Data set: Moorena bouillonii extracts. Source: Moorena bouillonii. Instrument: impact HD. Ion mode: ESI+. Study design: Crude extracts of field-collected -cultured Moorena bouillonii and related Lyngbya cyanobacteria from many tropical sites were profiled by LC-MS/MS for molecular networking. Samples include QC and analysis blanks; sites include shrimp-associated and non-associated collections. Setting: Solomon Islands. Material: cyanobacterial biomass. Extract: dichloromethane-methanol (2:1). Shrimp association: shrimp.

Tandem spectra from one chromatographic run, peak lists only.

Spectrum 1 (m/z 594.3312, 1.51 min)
strong (>30%): 209.0556 226.0851 268.0978 282.1147 453.2490 454.2502 566.3337
medium (5-30%): 86.0654 97.0350 98.0656 196.1154 210.1296 211.1144 227.0915 251.0703 269.0947 280.1357 309.2091 322.1513 339.1756 381.1907 382.1747 436.2221 455.2504 481.2410 567.3367 584.2452 594.3314

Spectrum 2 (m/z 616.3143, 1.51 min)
strong (>30%): 616.3140
medium (5-30%): 216.0855 393.9646 413.9688 475.9902 477.9846 530.2372 540.0060 544.2557 558.0156
weak (<5%): 125.9657 206.0989 244.1141 309.9429 311.9379 331.9476 351.9523 373.9528 415.9674 421.1779 455.9779 457.9779 503.2272 531.2423 545.2549 551.2402 569.2756 613.2689

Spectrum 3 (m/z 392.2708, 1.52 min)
strong (>30%): 148.9996 290.2325
medium (5-30%): 105.0397 107.0577 158.0802 235.9901 243.0130 263.1463 291.2377 392.2715

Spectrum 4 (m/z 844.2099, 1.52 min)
strong (>30%): 357.1728 808.2342 809.2394 810.2311 844.2134
medium (5-30%): 243.1522 272.1166 311.2208 358.1780 405.1413 438.3306 439.3261 484.2751 811.2375
weak (<5%): 121.0373 213.1438 234.0966 406.1537 410.0663 485.2888 523.3961 532.2493 581.0861 583.0790 644.0064 736.1799 764.2578 766.2476

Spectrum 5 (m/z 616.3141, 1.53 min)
strong (>30%): 616.3132
medium (5-30%): 477.9881 540.0058 544.2541
weak (<5%): 216.0843 269.9223 289.9310 290.9169 291.9240 331.9423 351.9488 353.9427 393.9639 395.9606 411.9756 413.9709 415.9635 417.1545 455.9835 457.9789 475.9905 530.2396 531.2389 545.2581 546.2520 558.0151 613.2633 614.2734

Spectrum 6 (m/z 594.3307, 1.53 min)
strong (>30%): 226.0848 282.1151 453.2485 566.3378 594.3315
medium (5-30%): 86.0651 111.0533 183.0384 196.1149 209.0565 211.1144 227.0871 265.0877 268.0976 280.1360 283.1159 295.1890 300.1270 336.1655 339.1765 340.1780 382.1715 395.2037 454.2505 455.2519 481.2452 482.2474 567.3358

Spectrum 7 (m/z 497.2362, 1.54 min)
strong (>30%): 212.0352 497.2343
medium (5-30%): 213.0382 308.1659 310.1624 324.1602 346.2241 347.2309
weak (<5%): 121.0781 123.0070 150.0661 259.1528 272.1872 295.1341 309.1662 326.1584 381.1952 407.2014 409.2056

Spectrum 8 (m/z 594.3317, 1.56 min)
strong (>30%): 111.0531 226.0851 282.1147 453.2479 566.3356
medium (5-30%): 86.0656 183.0388 196.1149 209.0577 211.1158 227.0885 265.0891 268.0992 280.1350 283.1181 284.1120 295.1905 296.1923 336.1652 337.1681 339.1749 382.1757 395.2036 454.2512 455.2496 481.2433 567.3423 594.3319

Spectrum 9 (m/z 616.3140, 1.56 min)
strong (>30%): 616.3139
medium (5-30%): 540.0027 544.2552
weak (<5%): 216.0850 331.9424 332.0968 351.9502 393.9643 413.9745 415.9670 416.1655 417.1489 445.2220 455.9838 475.9923 477.9846 489.2101 530.2410 531.2402 545.2595 546.2509 558.0161 560.2553 588.3170 613.2651

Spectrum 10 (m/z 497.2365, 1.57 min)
strong (>30%): 212.0364 497.2346
medium (5-30%): 213.0396 308.1651 309.1734 324.1593 325.1670 326.1602 346.2283
weak (<5%): 93.0429 123.0049 135.0932 257.0950 263.1047 345.2112 398.2803 408.1982

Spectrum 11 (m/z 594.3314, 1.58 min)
strong (>30%): 209.0575 226.0844 282.1152 453.2479 566.3356
medium (5-30%): 86.0651 111.0527 183.0392 211.1151 227.0858 239.0686 265.0891 268.0977 280.1347 283.1170 284.1137 295.1896 313.2014 336.1647 339.1756 343.1707 382.1745 395.2032 454.2510 455.2495 481.2456 567.3353 594.3309

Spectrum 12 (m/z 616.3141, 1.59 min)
strong (>30%): 616.3135
medium (5-30%): 540.0022 544.2562
weak (<5%): 329.9505 331.9454 351.9519 353.9461 393.9662 413.9702 415.9692 416.1646 417.1496 435.1995 445.2208 455.9830 475.9887 477.9861 489.2119 530.2359 531.2400 540.2357 545.2585 546.2554 558.0132 560.2609 569.2729 613.2593 614.2579

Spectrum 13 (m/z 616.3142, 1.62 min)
strong (>30%): 616.3132
medium (5-30%): 540.0034 544.2545
weak (<5%): 216.0861 290.9156 331.9423 332.0933 351.9562 373.9576 393.9638 413.9709 415.9673 416.1732 417.1489 435.1981 455.9832 475.9895 477.9850 489.2069 530.2508 540.2310 545.2614 547.2607 558.0144 560.2538 569.2750 613.2674 614.2661

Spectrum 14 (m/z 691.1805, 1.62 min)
strong (>30%): 198.0401 211.0364 215.0679 239.0330
medium (5-30%): 86.0652 121.0748 129.9707 180.0271 182.0066 193.0240 199.0428 200.0201 212.0397 216.0699 435.1093 449.1004 451.0975 453.1242 454.1276 455.1292 477.0983 479.0952 655.2068 691.1819
weak (<5%): 213.0335 238.0513 417.1570 436.1113

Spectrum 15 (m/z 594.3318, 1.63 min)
strong (>30%): 226.0847 282.1153 343.1693 453.2483
medium (5-30%): 86.0653 111.0531 183.0381 209.0569 211.1143 227.0869 235.1156 265.0877 280.1377 283.1185 295.1894 309.1956 325.1611 336.1645 339.1770 341.1340 342.1352 382.1757 395.2026 454.2520 481.2425 566.3353 567.3416 594.3310

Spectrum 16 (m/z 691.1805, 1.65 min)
strong (>30%): 198.0401 211.0365 215.0676 239.0331
medium (5-30%): 86.0654 129.9702 180.0274 182.0059 193.0239 199.0419 200.0196 212.0407 216.0704 238.0508 240.0388 417.1578 435.1072 449.1008 451.1012 453.1255 454.1271 455.1261 477.0956 691.1799
weak (<5%): 121.0750 217.0651 479.0965 655.2098

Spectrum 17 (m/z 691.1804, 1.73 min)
strong (>30%): 198.0392 211.0361 215.0677 239.0336
medium (5-30%): 86.0650 121.0768 129.9692 157.0544 180.0284 182.0083 193.0246 199.0427 200.0196 212.0409 216.0703 221.0225 435.1118 453.1221 454.1246 455.1258 691.1813
weak (<5%): 154.0439 227.0712 237.0597 238.0481 401.2731 417.1497 449.0954

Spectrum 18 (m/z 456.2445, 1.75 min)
strong (>30%): 308.1647 310.1617 456.2451
medium (5-30%): 139.0123 171.0431 272.1856 309.1660
weak (<5%): 273.1844 311.1649

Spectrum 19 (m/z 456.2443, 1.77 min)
strong (>30%): 308.1644 456.2440
medium (5-30%): 139.0123 272.1865 309.1661 310.1614
weak (<5%): 171.0420 290.1957 311.1652

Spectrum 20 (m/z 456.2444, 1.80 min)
strong (>30%): 308.1643 456.2441
medium (5-30%): 139.0124 171.0426 272.1860 309.1676 310.1619
weak (<5%): 290.1985 311.1653

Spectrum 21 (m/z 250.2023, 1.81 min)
strong (>30%): 105.0415 107.0581 109.0732 121.0739 161.1109
medium (5-30%): 81.0378 91.0234 93.0400 95.0562 108.0621 114.0640 119.0580 122.0791 123.0901 128.0808 131.0648 133.0770 133.9464 135.0934 142.0993 145.0771 147.0931 149.1088 159.0930 163.1274 177.1057 191.1611 219.1567

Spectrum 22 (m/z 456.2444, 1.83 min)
strong (>30%): 308.1645 310.1623 456.2439
medium (5-30%): 139.0122 171.0417 272.1852 309.1684
weak (<5%): 290.1974 311.1648

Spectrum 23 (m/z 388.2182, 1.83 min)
strong (>30%): 107.0572 109.0734 121.0747 135.0926 161.1103 163.1266 191.1598 219.1574
medium (5-30%): 83.0538 93.0396 95.0558 114.0644 119.0584 122.0794 123.0907 128.0810 133.0765 142.0984 145.0780 147.0933 149.0730 149.1089 159.0950 163.0904 177.1076 201.1461 220.1626 250.2018

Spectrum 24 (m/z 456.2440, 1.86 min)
strong (>30%): 308.1643 456.2439
medium (5-30%): 139.0118 171.0423 272.1849 309.1680 310.1620
weak (<5%): 273.1880 290.1970 311.1644

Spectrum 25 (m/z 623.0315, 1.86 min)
strong (>30%): 477.9857 540.0040 623.0317
medium (5-30%): 289.9320 331.9434 351.9515 393.9635 413.9722 415.9670 455.9832 457.9776 475.9904 541.0072 558.0147
weak (<5%): 291.9276 353.9465 373.9566

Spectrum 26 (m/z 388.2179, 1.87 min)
strong (>30%): 107.0577 109.0734 121.0746 128.0809 135.0923 161.1106 163.1270 191.1594 219.1572
medium (5-30%): 95.0562 105.0409 114.0636 119.0593 122.0777 123.0911 133.0767 142.0995 145.0771 147.0930 148.9988 149.0722 149.1104 159.0949 163.0896 177.1083 201.1465 220.1626 250.2034

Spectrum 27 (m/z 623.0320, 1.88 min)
strong (>30%): 477.9856 540.0035 558.0140 623.0314
medium (5-30%): 289.9316 290.9153 331.9446 351.9528 373.9568 393.9632 413.9719 415.9667 455.9831 457.9781 475.9900 541.0065
weak (<5%): 269.9254 287.9356 291.9268 329.9482 333.9396 353.9478 395.9579 478.9844 559.0173

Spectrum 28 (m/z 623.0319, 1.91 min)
strong (>30%): 477.9857 540.0047 623.0322
medium (5-30%): 289.9313 331.9435 351.9525 393.9641 413.9705 415.9675 455.9836 457.9785 475.9900 541.0069 558.0154
weak (<5%): 269.9246 287.9358 290.9163 291.9268 329.9482 333.9423 353.9492 395.9614

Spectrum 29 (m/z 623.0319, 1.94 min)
strong (>30%): 477.9865 540.0042 558.0151 623.0312
medium (5-30%): 216.0850 289.9310 290.9155 331.9446 351.9518 373.9569 393.9646 413.9709 415.9660 455.9829 457.9796 475.9901 541.0052
weak (<5%): 125.9659 269.9246 287.9340 329.9498 353.9455

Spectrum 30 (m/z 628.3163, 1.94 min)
strong (>30%): 216.0850
medium (5-30%): 217.0882 226.0848 234.0977 244.1194 413.2157 544.2565
weak (<5%): 111.0526 134.0714 172.0910 183.0821 206.0998 209.0573 282.1157 300.1252 339.1738 414.2200 515.2273 545.2561

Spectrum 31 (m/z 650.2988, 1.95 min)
strong (>30%): 650.2988
weak (<5%): 332.0945 390.1370 435.2008 544.2260 545.2176 594.2728 621.2321 622.2409

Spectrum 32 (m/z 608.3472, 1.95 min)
strong (>30%): 226.0846 282.1149 467.2649 580.3510
medium (5-30%): 86.0648 111.0531 183.0398 196.1141 209.0576 225.1322 227.0869 265.0862 280.1357 283.1170 300.1272 309.2065 336.1646 337.1682 339.1758 395.2052 396.1912 468.2695 469.2690 495.2593 496.2613 581.3604 608.3470
weak (<5%): 239.0716

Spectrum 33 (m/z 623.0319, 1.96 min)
strong (>30%): 477.9854 540.0043 623.0316
medium (5-30%): 216.0854 289.9309 331.9444 351.9521 393.9640 413.9710 415.9661 455.9838 457.9789 475.9900 541.0056 558.0148
weak (<5%): 125.9660 269.9230 287.9362 291.9268 329.9482

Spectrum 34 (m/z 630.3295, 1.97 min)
strong (>30%): 216.0847 630.3294
medium (5-30%): 206.0994 217.0878 226.0845 234.0969 244.1190 413.2150 544.2548 545.2564
weak (<5%): 86.0653 111.0529 134.0712 172.0908 183.0825 209.0570 282.1151 300.1264 339.1745 515.2303

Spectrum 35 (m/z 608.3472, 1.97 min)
strong (>30%): 226.0841 282.1143 467.2645 580.3519
medium (5-30%): 86.0648 111.0526 183.0379 196.1142 209.0577 225.1322 227.0882 265.0890 280.1357 283.1163 300.1257 309.2065 310.2098 327.2180 336.1654 339.1745 395.2059 396.1917 413.2177 468.2675 469.2686 495.2613 581.3539 608.3459

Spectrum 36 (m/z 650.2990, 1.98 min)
strong (>30%): 650.2991
weak (<5%): 332.0960 390.1336 513.3014 523.2056 545.2222 594.2766 595.2772 621.2397 647.3063 648.2994

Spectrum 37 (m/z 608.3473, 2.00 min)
strong (>30%): 226.0850 282.1155 467.2657
medium (5-30%): 86.0647 111.0528 183.0395 196.1163 209.0560 225.1315 227.0875 265.0867 280.1361 283.1203 284.1146 300.1270 309.2071 336.1637 337.1692 339.1746 340.1772 395.2044 396.1898 413.2180 468.2668 495.2593 580.3531 581.3558 608.3479

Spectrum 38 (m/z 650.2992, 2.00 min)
strong (>30%): 650.2994
weak (<5%): 265.1223 306.0898 332.0977 390.1359 404.1172 435.1984 467.1680 479.2115 513.3002 514.3082 544.2219 594.2743 616.3200 617.3138

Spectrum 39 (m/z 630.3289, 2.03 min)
strong (>30%): 216.0851 630.3298
medium (5-30%): 217.0882 226.0848 234.0964 244.1195 413.2159 544.2551 545.2565
weak (<5%): 86.0655 111.0514 134.0723 183.0835 206.0995 209.0575 245.1247 282.1145 300.1258 339.1759 347.1869 395.2035 513.2980 515.2283 546.2618 627.2819 628.2808

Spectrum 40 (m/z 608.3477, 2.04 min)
strong (>30%): 226.0844 282.1148 467.2662
medium (5-30%): 111.0527 183.0412 196.1138 209.0573 225.1322 227.0884 239.0690 265.0869 280.1359 283.1163 284.1147 300.1264 309.2051 327.2178 336.1629 339.1752 395.2040 396.1932 413.2128 468.2645 469.2705 495.2589 580.3494 581.3574 608.3463

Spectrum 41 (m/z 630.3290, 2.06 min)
strong (>30%): 216.0851 630.3290
medium (5-30%): 217.0884 226.0841 234.0964 244.1192 282.1147 413.2148 544.2542 627.2803
weak (<5%): 111.0526 134.0719 172.0919 183.0807 206.0986 209.0567 245.1208 283.0999 300.1270 339.1747 395.2006 414.2186 513.3013 515.2310 545.2563 554.2493 628.2870

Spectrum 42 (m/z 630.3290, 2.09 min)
strong (>30%): 216.0853 630.3303
medium (5-30%): 134.0711 206.1006 217.0890 226.0849 234.0969 244.1187 282.1148 413.2158 513.3005 544.2554 545.2562 627.2803
weak (<5%): 86.0656 111.0530 172.0910 183.0821 209.0561 245.1187 300.1278 339.1726 417.1492 515.2319 554.2421 628.2964

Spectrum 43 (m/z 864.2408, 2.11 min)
strong (>30%): 140.0830 171.9852 182.0076 200.0192 200.1103 353.0188 577.0612 579.0593 580.1767 768.2412 804.2171 806.2134 864.2390
medium (5-30%): 207.0168 371.0282 483.0439 519.0175 521.0167 541.0833 578.0676 595.0698 710.1976 746.1740 748.1743 769.2446 770.2418 805.2224 807.2173

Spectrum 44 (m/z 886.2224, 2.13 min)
strong (>30%): 790.2233 791.2269 792.2222 850.2465 886.2232
medium (5-30%): 410.0743 793.2244 826.2026 827.2017 828.1990 829.1995 851.2491 852.2431 853.2422
weak (<5%): 140.0830 403.1234 412.0693 579.0615 581.0787 746.2347 794.2211 830.1959

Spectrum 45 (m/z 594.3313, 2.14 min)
strong (>30%): 168.0807
medium (5-30%): 169.0845 210.1315 353.1937
weak (<5%): 100.0828 111.0528 158.0950 186.0921 226.0846

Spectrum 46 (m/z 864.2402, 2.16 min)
strong (>30%): 140.0826 171.9859 182.0069 200.0192 200.1104 207.0166 214.0347 353.0176 577.0606 579.0598 580.1775 768.2420 804.2175 806.2144 864.2404
medium (5-30%): 126.0654 196.0230 371.0275 519.0189 521.0179 541.0845 595.0778 710.1986 769.2417 770.2408 805.2208 807.2121 808.2064

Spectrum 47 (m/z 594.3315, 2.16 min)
strong (>30%): 168.0808
medium (5-30%): 169.0844 210.1312 353.1938
weak (<5%): 100.0823 111.0530 158.0959 186.0937 209.0581 226.0860 327.1507 427.2274

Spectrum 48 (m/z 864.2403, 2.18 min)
strong (>30%): 126.0650 140.0828 171.9860 182.0073 186.0933 196.0242 200.0197 200.1098 207.0150 214.0364 353.0182 519.0214 577.0612 579.0594 580.1780 591.0784 768.2405 804.2180 806.2161 864.2419
medium (5-30%): 153.9728 367.0329 371.0290 622.1885 769.2433 770.2428 805.2209 807.2163

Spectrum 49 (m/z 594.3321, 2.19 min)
strong (>30%): 168.0808
medium (5-30%): 169.0840 210.1310 327.1533
weak (<5%): 100.0827 111.0526 158.0970 183.0813 186.0920 209.0561 211.1337 226.0845 309.1385 353.1909

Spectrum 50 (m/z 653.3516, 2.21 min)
strong (>30%): 197.0597 409.2133 591.3513 592.3510
medium (5-30%): 227.0732 363.2077 410.2199 427.2230 478.2822 479.2919 544.1736 568.2363 569.2295 609.3602 610.3642 621.2351 622.2337 653.3467
weak (<5%): 194.0483 323.1359 379.2018 385.2255 477.2750 495.2897 496.2967 510.2706 593.3671 650.3007

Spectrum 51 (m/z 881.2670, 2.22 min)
strong (>30%): 790.2234 850.2455
medium (5-30%): 791.2247 804.2190 806.2160 826.1995 827.2025 851.2475 864.2386 866.2390
weak (<5%): 126.0655 140.0837 171.9856 182.0069 196.0242 207.0149 353.0175 424.0942 577.0626 579.0589 580.1809 591.0787 593.0806 622.1948 768.2457 805.2219 865.2441 867.2400
